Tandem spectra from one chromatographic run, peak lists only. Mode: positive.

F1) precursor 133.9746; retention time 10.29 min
74.9381  15 | 92.9050  6 | 102.9431  14 | 108.0129  11 | 110.9569  22 | 115.9645  45 | 116.9736  13 | 120.9832  6 | 123.9700  13 | 133.9756  100

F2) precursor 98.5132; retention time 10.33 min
79.0219  8 | 86.0080  13 | 87.0055  47 | 88.0085  8 | 88.0267  7 | 88.9517  4 | 94.9433  5 | 95.0321  5 | 96.0107  100 | 97.0103  13

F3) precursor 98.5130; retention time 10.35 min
77.9978  7 | 87.0057  100 | 93.0088  8 | 95.0104  33 | 95.0314  8 | 96.0098  78 | 97.0117  33

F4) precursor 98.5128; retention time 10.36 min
87.0045  59 | 90.9488  21 | 95.0120  12 | 95.0315  10 | 96.0103  100

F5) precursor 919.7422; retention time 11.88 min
283.2633  99 | 284.2671  16 | 311.2948  100 | 312.2975  21

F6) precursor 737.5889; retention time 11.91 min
123.1182  2 | 151.0968  2 | 184.0762  2 | 283.2588  5 | 284.2682  3 | 311.2899  2 | 312.2931  1 | 734.6439  2 | 735.4838  2 | 737.5928  100

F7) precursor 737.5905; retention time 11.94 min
99.0820  1 | 117.0894  2 | 175.1301  2 | 255.2324  1 | 256.2387  1 | 283.2648  6 | 284.2642  3 | 285.2602  1 | 481.3424  1 | 737.5901  100

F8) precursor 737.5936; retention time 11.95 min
95.0856  1 | 117.0868  1 | 204.1460  2 | 229.1734  1 | 283.2637  7 | 284.2646  3 | 311.2903  3 | 481.3721  1 | 735.6004  2 | 737.5917  100

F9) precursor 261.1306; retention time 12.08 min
134.9738  5 | 135.0762  6 | 136.1115  6 | 137.1346  5 | 198.1852  6 | 241.8615  6 | 246.2598  2 | 249.9131  6 | 259.1111  11 | 261.1310  100

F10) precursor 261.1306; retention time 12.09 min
129.0579  9 | 175.0590  4 | 208.8841  9 | 229.1494  10 | 261.1302  100

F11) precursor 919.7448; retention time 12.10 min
283.2641  95 | 284.2653  19 | 311.2953  100 | 312.3000  21

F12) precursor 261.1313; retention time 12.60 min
126.9749  8 | 141.9695  6 | 187.9950  12 | 211.9219  3 | 222.9841  10 | 226.9047  10 | 233.0811  7 | 241.8852  8 | 254.8892  10 | 261.1299  100

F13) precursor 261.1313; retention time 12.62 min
87.0478  15 | 87.1109  6 | 108.9658  20 | 177.0911  5 | 228.2171  17 | 231.8910  20 | 237.9614  10 | 241.8854  13 | 244.1682  8 | 261.1324  100

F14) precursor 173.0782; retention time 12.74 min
90.9053  9 | 113.9392  10 | 130.9682  9 | 131.9255  16 | 132.0036  10 | 148.9799  11 | 149.9393  31 | 149.9839  10 | 150.0081  24 | 173.0764  100

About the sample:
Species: Homo sapiens
Acquired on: maXis
Study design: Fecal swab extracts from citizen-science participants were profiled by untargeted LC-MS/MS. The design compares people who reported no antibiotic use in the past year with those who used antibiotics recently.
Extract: 90% ethanol
Method: RP C18 LC-MS/MS positive, maXis qTOF
Material: feces (swab extract)
Data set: AMG 500 antibiotics 09222016
Keywords: Fecal, American Gut, antibiotic
Accession: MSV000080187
